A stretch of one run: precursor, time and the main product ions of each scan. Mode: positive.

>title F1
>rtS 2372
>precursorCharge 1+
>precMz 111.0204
m/z          Relative
78.9949      50
88.0047      507
97.0099      999
106.0151     196
111.0208     75
$$$$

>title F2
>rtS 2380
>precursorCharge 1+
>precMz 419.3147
m/z          Relative
57.0708      543
71.0863      999
85.1017      373
92.0121      62
118.8860     55
130.9154     48
149.0232     826
221.2488     67
240.0666     65
$$$$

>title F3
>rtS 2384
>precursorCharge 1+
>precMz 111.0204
m/z          Relative
69.0707      42
78.9949      44
88.0047      455
97.0099      999
106.0151     210
111.0208     68
$$$$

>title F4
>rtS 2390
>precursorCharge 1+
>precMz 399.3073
m/z          Relative
57.0706      30
92.0125      81
101.0601     40
232.1309     37
258.7920     33
296.2937     402
310.2810     116
358.8262     39
399.3082     999
$$$$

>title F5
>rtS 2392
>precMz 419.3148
m/z          Relative
57.0707      590
71.0863      999
85.1016      386
92.0123      102
149.0229     779
295.7599     72
390.7955     70
419.3200     74
$$$$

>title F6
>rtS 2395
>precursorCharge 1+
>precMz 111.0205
m/z          Relative
69.0706      94
88.0047      516
97.0099      999
106.0150     219
111.0207     68
$$$$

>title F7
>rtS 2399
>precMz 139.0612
m/z          Relative
57.9357      225
69.0455      516
111.0667     53
115.9642     249
116.9720     999
121.0397     50
139.0613     648
$$$$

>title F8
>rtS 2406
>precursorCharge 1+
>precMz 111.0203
m/z          Relative
69.0706      56
78.9949      50
88.0047      504
97.0098      999
106.0150     202
111.0207     72
$$$$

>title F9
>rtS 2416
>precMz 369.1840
m/z          Relative
57.0707      46
86.0606      43
92.0104      43
324.3255     999
$$$$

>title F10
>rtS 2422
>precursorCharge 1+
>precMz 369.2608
m/z          Relative
57.0707      72
86.0969      45
301.9030     45
324.3256     999
369.2596     705
$$$$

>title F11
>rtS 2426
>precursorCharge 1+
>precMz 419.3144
m/z          Relative
57.0708      676
71.0863      999
85.1017      376
92.0129      145
149.0231     899
152.8586     48
255.9984     43
$$$$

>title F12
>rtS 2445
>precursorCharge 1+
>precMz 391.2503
m/z          Relative
57.0708      184
71.0863      181
88.9697      100
130.9796     152
148.9902     999
149.0231     352
167.0006     677
167.0319     40
$$$$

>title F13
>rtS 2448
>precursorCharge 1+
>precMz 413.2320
m/z          Relative
69.0705      88
92.0095      106
92.0147      67
104.9782     53
163.8712     60
189.0425     54
195.0287     388
233.0803     850
242.0941     185
289.1428     309
301.1076     216
366.4067     55
403.9756     62
413.2303     999
$$$$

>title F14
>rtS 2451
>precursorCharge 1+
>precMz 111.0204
m/z          Relative
88.0047      485
97.0099      999
106.0151     141
111.0208     75
$$$$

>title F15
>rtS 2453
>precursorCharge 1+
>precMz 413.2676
m/z          Relative
55.9018      53
195.0283     331
233.0804     999
242.0951     110
289.1429     374
301.1081     148
329.1726     84
$$$$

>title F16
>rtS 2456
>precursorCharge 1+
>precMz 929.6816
m/z          Relative
148.8645     61
164.8486     53
203.8403     54
227.9836     65
469.3277     854
483.3442     999
510.0023     81
544.1124     62
681.3539     75
759.8395     80
888.4514     74
$$$$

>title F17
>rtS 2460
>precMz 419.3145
m/z          Relative
51.0165      49
57.0708      641
71.0863      999
85.1017      471
92.0129      79
149.0231     821
178.2252     58
257.7755     71
263.7750     68
297.0460     74
298.1874     64
355.6789     59
360.8883     62
361.1286     62
$$$$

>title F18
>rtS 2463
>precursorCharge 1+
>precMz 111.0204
m/z          Relative
69.0707      40
78.9949      52
88.0047      578
97.0099      999
106.0151     170
111.0206     82
$$$$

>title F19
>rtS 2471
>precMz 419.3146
m/z          Relative
53.0031      46
57.0708      627
71.0863      999
85.1018      464
92.0122      85
98.9204      50
149.0231     844
150.0935     48
168.0177     58
246.1087     55
267.9632     49
275.8899     51
$$$$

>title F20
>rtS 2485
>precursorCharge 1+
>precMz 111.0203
m/z          Relative
88.0047      482
97.0099      999
106.0150     172
111.0209     56
$$$$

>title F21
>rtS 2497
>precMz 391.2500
m/z          Relative
57.0708      204
71.0863      219
88.9695      42
130.9796     59
148.9901     405
149.0231     999
167.0006     317
167.0340     94
$$$$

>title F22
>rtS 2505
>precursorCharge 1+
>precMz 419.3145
m/z          Relative
57.0708      632
71.0862      999
85.1017      562
149.0232     990
232.8479     40
372.8987     43
388.8364     43
$$$$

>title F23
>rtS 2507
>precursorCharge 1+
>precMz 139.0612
m/z          Relative
57.9357      219
69.0455      462
111.0667     59
115.9642     272
116.9720     999
121.0284     207
139.0611     550
$$$$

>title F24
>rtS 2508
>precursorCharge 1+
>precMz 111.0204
m/z          Relative
78.9949      48
88.0047      459
97.0099      999
106.0151     168
111.0208     64
$$$$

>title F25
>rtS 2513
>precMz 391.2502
m/z          Relative
57.0708      188
71.0863      288
85.1018      62
88.9695      60
130.9796     46
148.9902     486
149.0232     999
167.0004     311
167.0335     124
$$$$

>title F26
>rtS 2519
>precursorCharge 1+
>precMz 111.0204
m/z          Relative
78.9949      42
88.0047      547
97.0098      999
106.0150     210
111.0207     55
$$$$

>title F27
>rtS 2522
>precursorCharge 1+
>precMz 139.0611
m/z          Relative
57.9357      232
69.0455      548
111.0668     77
115.9641     284
116.9720     999
139.0611     668
$$$$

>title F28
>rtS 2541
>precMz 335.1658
m/z          Relative
54.0244      22
60.0090      24
71.0864      32
90.9485      30
109.8468     31
149.0234     156
237.0561     50
255.0675     101
283.1138     60
285.1270     39
331.1353     45
333.1491     302
335.1660     999
$$$$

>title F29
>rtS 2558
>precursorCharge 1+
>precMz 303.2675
m/z          Relative
55.0552      355
57.0344      282
57.0708      345
67.0550      448
69.0706      513
79.0548      295
81.0341      999
81.0705      479
83.0861      293
91.0546      291
93.0703      285
95.0859      412
121.1011     254
303.2671     596
$$$$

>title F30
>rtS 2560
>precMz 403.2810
m/z          Relative
56.0787      41
57.0708      118
65.9681      57
74.9663      49
92.0117      103
103.0604     54
154.9941     59
171.1376     570
194.2150     52
403.2807     999
$$$$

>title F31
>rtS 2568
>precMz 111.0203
m/z          Relative
78.9949      43
88.0048      400
97.0099      999
106.0151     201
111.0209     69
$$$$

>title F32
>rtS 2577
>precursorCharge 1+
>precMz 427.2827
m/z          Relative
56.0374      57
69.0707      97
79.9708      58
195.0284     348
229.0842     116
247.0954     999
303.1583     445
338.3846     75
359.2197     77
$$$$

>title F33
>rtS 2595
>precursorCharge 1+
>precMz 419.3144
m/z          Relative
57.0707      582
71.0862      999
85.1017      402
95.0859      86
113.0961     153
123.8527     40
149.0232     767
332.1439     41
402.9549     42
$$$$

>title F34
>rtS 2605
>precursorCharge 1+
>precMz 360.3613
m/z          Relative
58.0660      267
91.0547      759
196.9742     66
214.9846     68
219.9899     49
268.2991     320
360.3616     999
$$$$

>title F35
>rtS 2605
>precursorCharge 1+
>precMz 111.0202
m/z          Relative
78.9949      64
88.0046      494
97.0098      999
106.0149     202
111.0205     81
$$$$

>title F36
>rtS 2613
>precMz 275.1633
m/z          Relative
92.0127      82
163.0388     167
181.0489     388
192.2327     42
219.1010     999
275.1643     165
$$$$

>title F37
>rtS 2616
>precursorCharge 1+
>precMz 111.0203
m/z          Relative
78.9949      43
88.0047      479
97.0099      999
106.0150     198
111.0209     76
$$$$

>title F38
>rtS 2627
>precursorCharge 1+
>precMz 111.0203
m/z          Relative
78.9949      51
88.0047      546
97.0099      999
106.0150     167
111.0208     76
$$$$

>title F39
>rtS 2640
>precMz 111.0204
m/z          Relative
78.9949      48
88.0047      468
97.0099      999
106.0151     174
111.0207     67
$$$$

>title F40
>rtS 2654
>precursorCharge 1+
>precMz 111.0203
m/z          Relative
78.9949      41
88.0047      466
97.0098      999
106.0150     170
111.0206     65
$$$$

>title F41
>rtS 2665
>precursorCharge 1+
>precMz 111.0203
m/z          Relative
78.9950      57
88.0048      445
97.0100      999
106.0152     156
111.0209     82
$$$$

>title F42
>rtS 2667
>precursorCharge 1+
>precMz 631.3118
m/z          Relative
59.8884      43
83.0110      237
92.0120      72
151.1093     67
165.0890     64
179.1041     85
194.1273     162
225.0914     320
285.1137     63
339.1589     57
347.2772     52
468.7134     58
498.5074     48
631.3127     999
$$$$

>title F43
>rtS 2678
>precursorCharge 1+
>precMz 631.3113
m/z          Relative
51.0461      40
83.0110      164
179.1037     89
194.1276     219
209.1139     91
225.0915     261
285.1134     77
345.9891     49
367.1891     90
380.3148     49
393.3302     57
631.3125     999
$$$$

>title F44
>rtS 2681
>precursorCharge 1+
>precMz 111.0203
m/z          Relative
88.0047      472
97.0099      999
106.0150     180
111.0208     55
$$$$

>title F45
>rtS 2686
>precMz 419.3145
m/z          Relative
53.0032      46
57.0707      608
71.0862      999
85.1017      456
92.0130      47
149.0230     868
$$$$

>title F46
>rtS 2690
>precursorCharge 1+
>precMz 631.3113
m/z          Relative
83.0108      187
92.0135      49
165.0885     82
179.1046     66
194.1277     159
209.1141     69
225.0912     363
240.1154     94
285.1116     103
367.1923     39
519.1868     44
606.7473     41
613.7636     44
631.3115     999
$$$$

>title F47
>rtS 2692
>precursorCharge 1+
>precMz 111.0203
m/z          Relative
88.0047      471
97.0099      999
106.0150     175
111.0207     57
$$$$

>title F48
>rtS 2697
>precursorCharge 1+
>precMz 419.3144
m/z          Relative
57.0708      585
71.0863      999
85.1017      522
92.0122      48
127.1481     42
137.0594     70
149.0232     954
177.0908     55
$$$$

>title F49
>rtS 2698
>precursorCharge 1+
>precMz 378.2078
m/z          Relative
333.1507     103
335.1664     371
337.1815     430
353.1757     123
355.1480     50
355.1923     999
$$$$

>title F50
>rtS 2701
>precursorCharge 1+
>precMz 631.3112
m/z          Relative
83.0110      200
137.0578     26
165.0885     70
179.1035     90
194.1273     186
209.1150     63
225.0915     373
240.1161     57
284.1044     28
285.1121     83
339.1616     32
367.1912     77
519.1874     48
631.3120     999
$$$$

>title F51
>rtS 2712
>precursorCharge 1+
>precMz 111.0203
m/z          Relative
88.0047      479
97.0098      999
106.0150     189
111.0206     51
$$$$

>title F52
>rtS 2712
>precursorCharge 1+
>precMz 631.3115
m/z          Relative
83.0109      166
151.1092     33
165.0887     50
179.1036     94
194.1274     244
209.1143     71
225.0915     362
240.1155     66
284.1054     30
285.1117     75
339.1602     36
367.1924     75
519.1868     34
631.3114     999
$$$$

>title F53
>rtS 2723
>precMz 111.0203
m/z          Relative
88.0047      483
97.0099      999
106.0151     185
$$$$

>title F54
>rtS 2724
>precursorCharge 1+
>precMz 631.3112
m/z          Relative
83.0108      152
165.0879     44
179.1039     91
194.1270     179
209.1147     59
225.0916     345
240.1161     41
243.1030     33
284.1057     44
285.1131     104
339.1573     29
367.1908     70
519.1844     51
631.3112     999
$$$$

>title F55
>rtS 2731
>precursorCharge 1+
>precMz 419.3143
m/z          Relative
57.0708      689
71.0863      898
85.1017      498
109.9684     41
127.1482     48
149.0232     999
167.0338     52
294.1481     44
$$$$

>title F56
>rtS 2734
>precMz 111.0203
m/z          Relative
88.0047      516
97.0098      999
106.0150     215
111.0208     45
$$$$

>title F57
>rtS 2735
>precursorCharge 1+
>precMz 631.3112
m/z          Relative
83.0109      171
92.0103      62
165.0886     51
179.1040     89
193.1195     33
194.1273     198
209.1154     67
225.0916     281
240.1152     49
284.1043     43
285.1133     73
367.1921     55
519.1851     40
631.3114     999
$$$$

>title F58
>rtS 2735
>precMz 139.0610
m/z          Relative
57.9356      209
69.0455      592
111.0668     87
115.9642     257
116.9720     999
139.0612     707
$$$$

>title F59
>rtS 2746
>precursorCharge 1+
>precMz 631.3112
m/z          Relative
83.0110      191
92.0110      44
137.0573     35
151.1100     36
165.0888     38
179.1045     44
194.1275     175
209.1147     56
225.0919     350
284.1052     54
285.1133     85
367.1911     74
597.2716     32
631.3116     999
$$$$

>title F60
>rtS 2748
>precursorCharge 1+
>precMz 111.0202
m/z          Relative
78.9949      41
88.0047      467
97.0099      999
106.0151     144
111.0207     41
$$$$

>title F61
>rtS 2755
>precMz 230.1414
m/z          Relative
57.0707      999
71.0863      592
85.1014      220
116.9638     165
123.9013     109
132.9580     188
134.9736     226
176.9849     173
178.9995     796
205.0155     956
$$$$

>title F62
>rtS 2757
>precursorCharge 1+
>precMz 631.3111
m/z          Relative
83.0108      224
92.0133      59
151.1103     60
165.0888     69
194.1275     214
209.1140     70
225.0916     399
240.1164     72
241.8474     68
285.1106     81
367.1931     104
510.0165     63
587.8792     65
631.3105     999
$$$$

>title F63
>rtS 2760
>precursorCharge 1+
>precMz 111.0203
m/z          Relative
88.0047      519
97.0099      999
106.0150     172
111.0206     45
$$$$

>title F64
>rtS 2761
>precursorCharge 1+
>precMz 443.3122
m/z          Relative
205.8309     69
212.9843     109
283.1237     80
358.1462     109
417.9112     82
443.3118     999
$$$$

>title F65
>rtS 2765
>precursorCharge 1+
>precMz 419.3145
m/z          Relative
57.0708      635
71.0863      830
72.9243      42
85.1018      414
132.1095     42
148.9627     40
149.0231     999
160.9057     41
356.4309     47
$$$$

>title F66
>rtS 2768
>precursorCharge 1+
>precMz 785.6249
m/z          Relative
92.0117      104
339.2864     999
469.3279     112
$$$$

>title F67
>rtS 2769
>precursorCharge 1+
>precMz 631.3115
m/z          Relative
62.0238      34
83.0109      166
92.0111      83
165.0884     65
179.1042     90
194.1278     176
225.0915     260
285.1129     123
339.1628     47
367.1874     61
530.0314     45
546.1933     37
631.3115     999
$$$$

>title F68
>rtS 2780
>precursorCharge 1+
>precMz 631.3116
m/z          Relative
83.0108      119
138.1177     34
165.0880     43
179.1040     93
194.1271     157
209.1141     55
225.0914     243
266.1728     34
285.1137     57
367.1914     43
445.2083     35
519.1893     42
631.3120     999
$$$$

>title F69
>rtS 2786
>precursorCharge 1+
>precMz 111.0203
m/z          Relative
88.0047      471
97.0098      999
106.0150     181
111.0206     61
$$$$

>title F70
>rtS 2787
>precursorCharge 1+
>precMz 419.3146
m/z          Relative
57.0708      692
71.0862      999
74.9940      47
78.0824      50
82.9220      48
85.1017      514
92.0127      68
149.0231     929
324.3936     57
419.3199     63
$$$$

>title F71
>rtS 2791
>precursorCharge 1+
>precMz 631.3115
m/z          Relative
83.0109      116
128.1429     32
132.0060     32
165.0891     43
179.1036     64
194.1275     116
209.1148     64
225.0914     244
285.1119     48
339.1601     39
367.1888     51
371.6731     31
529.8834     40
631.3113     999
$$$$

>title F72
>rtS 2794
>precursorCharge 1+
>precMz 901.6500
m/z          Relative
153.8705     59
268.0589     55
270.9458     59
441.2891     64
455.3131     909
455.3734     105
469.3277     999
681.4271     83
$$$$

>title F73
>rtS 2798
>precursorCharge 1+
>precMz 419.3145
m/z          Relative
57.0707      665
71.0862      999
85.1017      450
149.0230     864
167.0331     53
210.7899     46
254.1041     48
$$$$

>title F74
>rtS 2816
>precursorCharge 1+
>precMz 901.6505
m/z          Relative
92.0140      68
339.9816     68
455.3118     891
469.3278     999
633.9507     67
680.8977     68
681.4022     118
$$$$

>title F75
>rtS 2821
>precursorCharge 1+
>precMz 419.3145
m/z          Relative
57.0708      590
63.0351      41
71.0862      999
85.1018      398
149.0231     789
154.0106     52
213.8965     49
214.8498     56
292.7356     63
351.3737     54
$$$$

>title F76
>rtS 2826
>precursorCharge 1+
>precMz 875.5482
m/z          Relative
135.8823     50
194.1446     64
317.0844     195
339.7662     64
429.2098     999
469.3289     565
643.5047     66
722.3245     64
825.2286     58
$$$$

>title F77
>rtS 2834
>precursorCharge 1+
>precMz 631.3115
m/z          Relative
75.9814      60
83.0108      118
83.0737      61
92.0129      67
101.0749     65
112.9457     57
194.1275     187
225.0918     225
425.0919     68
631.3118     999
$$$$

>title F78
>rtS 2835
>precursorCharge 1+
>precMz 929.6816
m/z          Relative
74.0219      49
92.0112      122
113.1235     59
140.9996     57
142.0458     55
469.3272     999
476.8812     62
483.3454     985
497.3614     101
681.3329     67
$$$$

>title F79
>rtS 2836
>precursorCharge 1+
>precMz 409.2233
m/z          Relative
57.0707      203
71.0863      190
80.9636      146
108.9782     46
110.9738     136
136.9723     212
137.9760     94
138.9680     999
182.9776     130
183.9802     67
184.9732     710
$$$$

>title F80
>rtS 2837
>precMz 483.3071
m/z          Relative
59.0056      338
87.0166      358
92.0129      680
95.0857      386
128.8906     333
144.9647     346
155.1432     445
329.1712     999
389.8172     363
$$$$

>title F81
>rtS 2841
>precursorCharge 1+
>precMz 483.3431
m/z          Relative
70.0727      36
92.1003      34
103.8911     33
114.1209     42
155.1423     46
296.2088     39
329.1720     137
483.3421     999
$$$$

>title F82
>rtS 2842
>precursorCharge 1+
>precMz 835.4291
m/z          Relative
92.0122      145
227.1069     64
255.3161     61
260.1473     68
317.0850     285
429.2097     999
442.3354     78
$$$$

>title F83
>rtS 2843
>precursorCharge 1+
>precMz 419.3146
m/z          Relative
53.0031      41
57.0707      709
71.0863      999
85.1017      482
92.0097      91
108.9906     54
149.0231     903
339.7342     53
382.2256     56
$$$$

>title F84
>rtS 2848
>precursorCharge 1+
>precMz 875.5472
m/z          Relative
317.0851     221
429.2092     999
469.3282     605
$$$$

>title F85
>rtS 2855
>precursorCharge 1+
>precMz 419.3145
m/z          Relative
57.0707      656
71.0862      999
85.1017      446
149.0230     979
246.1680     61
330.7765     63
368.9885     70
$$$$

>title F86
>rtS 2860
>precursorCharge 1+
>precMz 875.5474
m/z          Relative
92.0108      77
294.7191     44
317.0838     155
429.2096     999
469.3277     541
681.3692     74
$$$$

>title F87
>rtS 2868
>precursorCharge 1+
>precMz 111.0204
m/z          Relative
78.9950      58
88.0047      512
97.0099      999
106.0150     163
111.0207     61
$$$$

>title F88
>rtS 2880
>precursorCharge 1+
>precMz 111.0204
m/z          Relative
78.9952      42
88.0047      357
97.0099      999
106.0150     155
111.0208     72
$$$$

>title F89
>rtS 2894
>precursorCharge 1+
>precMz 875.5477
m/z          Relative
92.0112      86
134.1253     69
317.0836     121
429.2081     999
469.1830     98
469.3289     479
537.8745     72
681.3821     158
$$$$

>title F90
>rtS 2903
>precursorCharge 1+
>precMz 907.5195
m/z          Relative
121.8374     62
137.8185     64
349.0574     168
420.9363     70
461.1811     999
651.1719     76
681.3696     107
689.5162     75
701.0062     78
$$$$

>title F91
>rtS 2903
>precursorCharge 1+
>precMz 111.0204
m/z          Relative
78.9949      64
88.0048      490
97.0099      999
106.0149     213
111.0208     62
$$$$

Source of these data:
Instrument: Q Exactive
Material: sewage sludge
Method: iterative inclusion list acquisition
Project: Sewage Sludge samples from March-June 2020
